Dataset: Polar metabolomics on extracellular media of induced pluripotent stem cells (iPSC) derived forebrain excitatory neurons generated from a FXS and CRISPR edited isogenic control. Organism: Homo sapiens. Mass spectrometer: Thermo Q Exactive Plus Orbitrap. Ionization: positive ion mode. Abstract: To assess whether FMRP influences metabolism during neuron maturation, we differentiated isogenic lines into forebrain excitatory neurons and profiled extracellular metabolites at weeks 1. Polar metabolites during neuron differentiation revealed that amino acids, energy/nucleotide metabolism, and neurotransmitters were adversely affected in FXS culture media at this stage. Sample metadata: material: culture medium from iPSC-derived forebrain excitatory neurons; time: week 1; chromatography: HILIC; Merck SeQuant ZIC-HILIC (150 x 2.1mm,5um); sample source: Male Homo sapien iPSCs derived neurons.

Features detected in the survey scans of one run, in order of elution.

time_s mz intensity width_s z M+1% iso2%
477 318.097 6.5e4 14 - - -
477 234.083 6.4e4 9 - - -
477 277.139 6.3e4 11 - - -
477 108.081 5.5e4 49 - - -
477 521.178 4.8e4 6 - - -
478 380.151 4.6e5 14 1 21 -
478 98.060 3.1e5 24 - - -
478 396.129 2.9e5 14 - - -
478 161.092 2.6e5 17 - - -
478 391.102 2.6e5 9 - - -
478 251.017 2.2e5 11 - - -
478 193.095 2.1e5 22 - - -
478 182.085 1.5e5 22 - - -
478 75.058 1.5e5 11 - - -
478 173.041 1.3e5 14 - - -
478 139.988 1.3e5 16 - - -
478 103.052 1.2e5 14 - - -
478 217.067 1.1e5 17 - - -
478 196.039 1.1e5 22 - - -
478 206.991 1.1e5 13 - - -
478 190.071 1.1e5 24 - - -
478 244.098 1.1e5 14 - - -
478 77.071 1.1e5 16 - - -
478 458.065 9.7e4 11 - - -
478 295.043 9.6e4 11 - - -
478 261.093 8.3e4 11 - - -
478 141.983 7.6e4 16 - - -
478 277.070 7.2e4 13 - - -
478 241.102 7.2e4 33 - - -
478 220.061 6.8e4 13 - - -
478 72.082 5.4e4 10 - - -
478 207.029 5.1e4 9 - - -
478 283.165 4.9e4 38 - - -
480 230.045 3.9e5 17 - - -
480 214.067 3.8e5 17 1 17 -
480 219.134 2.1e5 11 - - -
480 319.093 1.5e5 9 - - -
480 235.180 1.4e5 26 - - -
480 180.062 1.4e5 20 - - -
480 317.025 1.2e5 14 - - -
480 176.092 1.2e5 27 - - -
480 245.057 1.0e5 14 - - -
480 436.083 8.5e4 11 - - -
480 154.049 8.4e4 22 - - -
480 106.069 8.0e4 14 - - -
480 144.993 7.7e4 27 - - -
480 253.013 7.6e4 14 - - -
480 160.097 7.2e4 49 - - -
480 239.049 6.1e4 10 - - -
480 438.079 6.0e4 10 - - -
480 571.106 5.7e4 14 - - -
480 416.097 5.6e4 10 - - -
480 72.045 5.6e4 62 - - -
480 335.158 5.3e4 22 - - -
480 75.056 5.1e4 43 - - -
480 201.160 4.8e4 53 - - -
480 239.149 4.4e4 39 - - -
481 120.072 2.8e5 14 - - -
481 202.107 1.8e5 22 - - -
481 102.058 1.7e5 13 - - -
481 120.074 1.4e5 11 - - -
481 154.086 1.3e5 13 - - -
481 103.054 1.1e5 20 - - -
481 105.045 9.6e4 97 - - -
481 189.018 9.6e4 10 - - -
481 353.123 9.0e4 16 - - -
481 128.107 8.5e4 75 - - -
481 233.044 8.0e4 13 - - -
481 171.117 5.9e4 17 - - -
481 168.102 5.9e4 33 - - -
481 196.080 4.5e4 13 - - -
483 111.069 1.9e5 6 - - -
483 252.144 7.2e4 71 - - -
483 109.102 4.6e4 11 - - -
483 418.111 4.5e4 13 - - -
484 120.081 4.8e5 68 - - -
484 132.060 2.0e5 7 - - -
484 257.147 1.2e5 27 - - -
484 121.065 6.0e4 7 - - -
484 188.129 5.4e4 58 - - -
484 167.093 4.7e4 14 - - -
486 156.070 4.9e5 14 - - -
486 216.066 2.9e5 27 - - -
486 184.097 2.3e5 30 - - -
486 156.059 1.6e5 17 - - -
486 110.075 1.3e5 19 - - -
486 414.133 1.0e5 7 - - -
486 343.153 7.5e4 11 - - -
486 286.071 6.9e4 7 - - -
486 199.108 6.4e4 27 - - -
486 298.115 5.9e4 11 - - -
486 234.185 5.7e4 11 - - -
486 314.084 5.5e4 11 - - -
486 150.091 4.9e4 37 - - -
486 484.095 4.4e4 9 - - -
487 130.086 3.0e5 96 - - -
487 111.069 2.4e5 7 - - -
487 156.068 2.0e5 20 - - -
487 228.087 1.8e5 20 - - -
487 252.049 1.4e5 36 - - -
487 178.071 1.2e5 20 - - -
487 156.056 1.1e5 20 - - -
487 156.065 1.1e5 16 - - -
487 392.151 1.0e5 7 - - -
487 353.036 9.9e4 19 - - -
487 331.054 8.9e4 13 - - -
487 296.066 7.7e4 9 - - -
487 300.119 7.6e4 39 - - -
487 159.076 6.3e4 33 - - -
487 140.986 6.1e4 20 - - -
487 224.114 4.6e4 23 - - -
488 445.165 4.3e5 26 1 19 -
488 287.028 1.8e5 14 - - -
488 156.094 1.5e5 10 - - -
488 194.033 1.3e5 26 - - -
488 154.098 1.2e5 26 - - -
488 289.024 1.0e5 13 - - -
488 184.060 6.6e4 32 - - -
488 164.070 5.5e4 68 - - -
488 491.180 5.4e4 9 - - -
490 82.053 2.0e5 59 - - -
490 390.045 2.0e5 13 - - -
490 133.074 1.4e5 14 - - -
490 154.050 1.2e5 27 - - -
490 118.082 1.0e5 10 - - -
490 411.128 9.5e4 13 - - -
490 602.132 8.7e4 13 - - -
490 184.079 8.4e4 19 - - -
490 183.113 7.4e4 26 - - -
490 167.118 6.9e4 59 - - -
491 110.061 2.1e5 12 - - -
491 138.066 1.8e5 24 - - -
491 110.068 1.5e5 29 - - -
491 126.092 1.3e5 37 - - -
491 198.076 1.1e5 29 - - -
491 400.244 9.2e4 89 - - -
491 213.160 8.0e4 69 - - -
491 124.076 7.3e4 23 - - -
491 136.048 7.1e4 17 - - -
491 185.128 6.1e4 10 - - -
491 130.098 6.1e4 27 - - -
491 343.055 5.3e4 7 - - -
491 172.113 4.8e4 14 - - -
493 331.111 3.7e5 16 1 24 14
493 138.103 3.5e5 39 - - -
493 114.067 3.4e5 19 - - -
493 200.041 3.2e5 16 - - -
493 109.076 2.0e5 24 - - -
493 203.223 1.7e5 106 - - -
493 198.087 1.5e5 29 - - -
493 94.063 1.3e5 13 - - -
493 194.078 1.2e5 7 - - -
493 131.082 9.9e4 23 - - -
493 94.049 8.1e4 30 - - -
493 368.063 7.7e4 19 - - -
493 129.139 5.7e4 13 - - -
493 755.106 4.6e4 10 - - -
494 212.104 3.0e5 49 - - -
494 111.069 3.0e5 9 - - -
494 391.043 2.7e5 14 - - -
494 110.068 1.5e5 6 - - -
494 169.097 1.2e5 20 - - -
494 600.135 1.2e5 13 1 55 -
494 156.089 1.1e5 20 - - -
494 128.954 1.0e5 36 - - -
494 96.064 9.6e4 75 - - -
494 405.199 9.2e4 27 - - -
494 340.111 8.5e4 26 - - -
494 168.113 8.4e4 58 - - -
494 291.119 8.2e4 14 - - -
494 757.102 6.7e4 7 - - -
494 200.067 6.2e4 37 - - -
494 288.192 5.8e4 17 - - -
494 115.051 5.8e4 16 - - -
496 156.085 2.4e5 30 - - -
496 179.056 9.7e4 19 - - -
496 156.014 9.2e4 45 - - -
496 254.021 8.5e4 29 - - -
496 181.028 7.9e4 11 - - -
496 301.044 7.0e4 9 - - -
496 172.133 6.5e4 76 - - -
496 236.082 6.4e4 13 - - -
496 566.099 6.1e4 10 - - -
496 138.091 5.9e4 13 - - -
496 179.118 5.1e4 22 - - -
496 138.055 4.6e4 16 - - -
497 369.061 3.0e5 24 - - -
497 557.099 1.7e5 11 - - -
497 348.070 1.2e5 13 - - -
497 156.061 1.1e5 17 - - -
497 324.115 9.2e4 14 - - -
497 168.066 9.2e4 45 - - -
497 346.097 8.2e4 13 - - -
497 76.040 7.8e4 20 - - -
497 340.093 7.3e4 10 - - -
499 253.023 2.4e5 37 - - -
499 182.093 2.0e5 35 - - -
499 367.165 1.9e5 27 - - -
499 115.089 1.8e5 30 - - -
499 110.075 1.5e5 32 - - -
499 211.029 1.3e5 43 - - -
499 165.051 1.2e5 17 - - -
499 222.112 9.4e4 19 - - -
499 143.118 6.4e4 17 - - -
499 137.071 6.4e4 113 - - -
499 156.102 5.9e4 56 - - -
499 83.062 5.5e4 14 - - -
500 142.123 4.6e5 19 - - -
500 152.032 4.3e5 10 - - -
500 130.044 3.8e5 6 - - -
500 209.033 3.6e5 49 - - -
500 147.069 3.1e5 13 - - -
500 166.098 2.2e5 37 - - -
500 402.128 2.0e5 13 - - -
500 331.092 1.9e5 10 - - -
500 380.047 1.7e5 13 - - -
500 210.072 1.4e5 14 - - -
500 118.091 1.3e5 106 - - -
500 226.050 1.2e5 14 - - -
500 232.040 9.4e4 37 - - -
500 163.098 8.8e4 62 - - -
500 220.040 8.6e4 42 - - -
500 313.176 7.4e4 99 - - -
500 315.127 7.1e4 6 - - -
500 559.095 6.7e4 9 - - -
500 147.092 5.8e4 9 - - -
501 315.115 2.5e5 13 - - -
501 130.042 1.2e5 16 - - -
501 359.091 1.0e5 10 - - -
501 130.002 8.2e4 10 - - -
501 130.062 7.3e4 16 - - -
501 477.162 5.6e4 7 - - -
503 81.045 3.7e5 63 - - -
503 136.087 1.7e5 104 - - -
503 360.061 1.1e5 10 - - -
503 197.056 1.0e5 13 - - -
503 82.014 8.9e4 27 - - -
503 388.342 6.9e4 6 - - -
503 195.113 6.8e4 49 - - -
503 173.092 5.2e4 14 - - -
504 149.023 3.2e5 173 - - -
504 110.060 3.0e5 22 - - -
504 134.071 2.7e5 40 - - -
504 337.097 1.9e5 13 - - -
504 156.096 1.4e5 36 - - -
504 160.153 1.4e5 19 - - -
504 112.040 1.4e5 16 - - -
504 150.103 1.2e5 23 - - -
504 85.042 1.1e5 16 - - -
504 255.018 9.6e4 32 - - -
504 103.087 9.4e4 43 - - -
504 140.071 8.8e4 72 - - -
504 260.074 8.4e4 9 - - -
504 358.164 5.8e4 13 - - -
504 146.060 5.8e4 7 - - -
504 104.037 5.5e4 13 - - -
504 259.190 5.5e4 29 - - -
504 109.101 4.5e4 10 - - -
506 733.160 3.2e5 26 - - -
506 358.065 2.0e5 17 - - -
506 80.050 1.8e5 26 - - -
506 111.069 1.8e5 13 - - -
506 185.032 1.4e5 13 - - -
506 272.172 6.0e4 10 - - -
506 220.082 5.4e4 12 - - -
506 155.154 4.5e4 22 - - -
507 290.085 3.0e5 12 - - -
507 146.093 3.0e5 13 - - -
507 533.157 2.6e5 13 1 25 -
507 527.140 1.9e5 10 - - -
507 126.022 1.4e5 13 - - -
507 148.087 1.3e5 24 - - -
507 162.103 1.3e5 19 - - -
507 186.076 1.1e5 26 - - -
507 130.069 9.5e4 20 - - -
507 239.114 9.4e4 16 - - -
507 286.151 6.6e4 17 - - -
507 148.060 5.8e4 16 - - -
509 153.066 1.3e5 30 - - -
509 165.102 9.2e4 60 - - -
509 130.066 8.9e4 10 - - -
509 542.157 4.8e4 19 - - -
510 511.162 1.9e5 12 1 36 -
510 250.093 1.3e5 26 - - -
510 361.153 1.1e5 12 - - -
510 229.130 9.4e4 13 - - -
510 368.113 8.7e4 16 - - -
510 82.066 6.9e4 52 - - -
510 326.116 5.3e4 10 - - -
510 91.276 4.8e4 13 - - -
510 212.128 4.7e4 13 - - -
510 165.139 4.5e4 16 - - -
510 156.141 4.4e4 6 - - -
511 87.056 1.6e5 20 - - -
511 707.222 1.5e5 16 - - -
511 343.123 1.0e5 10 - - -
511 205.082 9.8e4 17 - - -
511 89.108 9.3e4 101 - - -
511 208.133 6.0e4 93 - - -
511 179.093 4.9e4 61 - - -
511 88.087 4.7e4 17 - - -
511 240.109 4.4e4 35 - - -
511 279.093 4.4e4 14 - - -
513 104.107 5.0e5 19 - - -
513 85.029 3.4e5 17 - - -
513 204.087 1.8e5 26 - - -
513 118.082 1.1e5 20 - - -
513 269.106 1.0e5 12 - - -
513 734.163 8.8e4 26 1 72 -
513 116.035 7.6e4 13 - - -
513 238.092 7.5e4 22 - - -
513 167.082 6.5e4 51 - - -
513 112.112 4.2e4 58 - - -
513 75.064 3.8e4 10 - - -
514 145.050 4.4e5 14 - - -
514 127.039 4.1e5 14 - - -
514 97.029 3.1e5 14 - - -
514 325.113 3.0e5 13 - - -
514 180.087 1.9e5 14 - - -
514 255.097 1.8e5 19 - - -
514 163.060 1.8e5 12 - - -
514 211.108 1.5e5 29 - - -
514 214.083 1.5e5 16 - - -
514 225.087 1.3e5 20 - - -
514 289.092 1.3e5 16 - - -
514 387.087 1.2e5 14 - - -
514 127.050 9.6e4 109 - - -
514 238.119 8.9e4 32 - - -
514 201.123 8.4e4 13 - - -
514 519.141 7.8e4 9 - - -
514 178.098 6.9e4 50 - - -
514 94.066 6.2e4 25 - - -
514 558.183 5.8e4 13 - - -
514 295.114 5.5e4 9 - - -
514 179.118 5.0e4 14 - - -
514 109.029 4.6e4 17 - - -
514 497.146 4.4e4 12 - - -
514 128.107 4.2e4 7 - - -
514 387.075 3.6e4 9 - - -
516 388.181 3.2e5 12 1 17 -
516 110.060 3.0e5 16 - - -
516 181.097 8.2e4 14 - - -
516 284.197 7.3e4 30 - - -
516 259.081 6.9e4 9 - - -
516 212.106 5.7e4 19 - - -
516 105.074 5.0e4 19 - - -
516 99.044 4.7e4 10 - - -
516 353.207 4.6e4 19 - - -
516 103.055 4.6e4 16 - - -
517 70.066 3.9e5 51 - - -
517 190.098 1.4e5 33 - - -
517 142.134 1.3e5 56 - - -
517 554.113 9.5e4 13 - - -
517 198.097 8.1e4 14 - - -
517 173.129 4.3e4 19 - - -
519 108.056 7.7e4 45 - - -
519 212.085 6.3e4 9 - - -
519 127.059 5.6e4 36 - - -
519 109.040 4.5e4 19 - - -
519 176.082 4.3e4 12 - - -
519 339.264 3.9e4 10 - - -
519 131.082 3.8e4 16 - - -
520 269.211 3.3e4 13 - - -
522 220.108 3.9e5 25 1 15 19
522 86.061 3.8e5 20 - - -
522 732.165 2.6e5 25 - - -
522 202.098 2.0e5 35 - - -
522 347.156 1.6e5 12 - - -
522 448.166 1.3e5 9 - - -
522 486.113 1.3e5 9 - - -
522 110.068 1.1e5 26 - - -
522 194.033 7.0e4 23 - - -
522 197.092 5.4e4 13 - - -
522 154.061 4.5e4 16 - - -
522 206.093 3.5e4 10 - - -
523 492.131 1.3e5 12 - - -
523 470.135 1.2e5 10 - - -
523 180.033 7.0e4 13 - - -
523 287.028 6.1e4 17 - - -
523 170.129 5.9e4 39 - - -
523 138.091 5.0e4 100 - - -
524 87.045 1.0e5 13 - - -
524 156.139 7.9e4 51 - - -
524 197.129 6.9e4 58 - - -
524 156.060 6.5e4 12 - - -
524 164.082 5.9e4 61 - - -
524 183.113 5.2e4 36 - - -
524 150.066 5.2e4 16 - - -
524 195.088 5.1e4 14 - - -
524 170.118 4.7e4 12 - - -
524 193.122 4.1e4 16 - - -
526 156.071 4.3e5 17 - - -
526 126.066 1.4e5 174 - - -
526 118.082 1.1e5 35 - - -
526 158.084 8.4e4 26 - - -
526 138.055 6.4e4 117 - - -
526 194.092 5.9e4 10 - - -
526 128.107 5.3e4 14 - - -
526 405.200 5.2e4 65 - - -
526 83.050 4.8e4 29 - - -
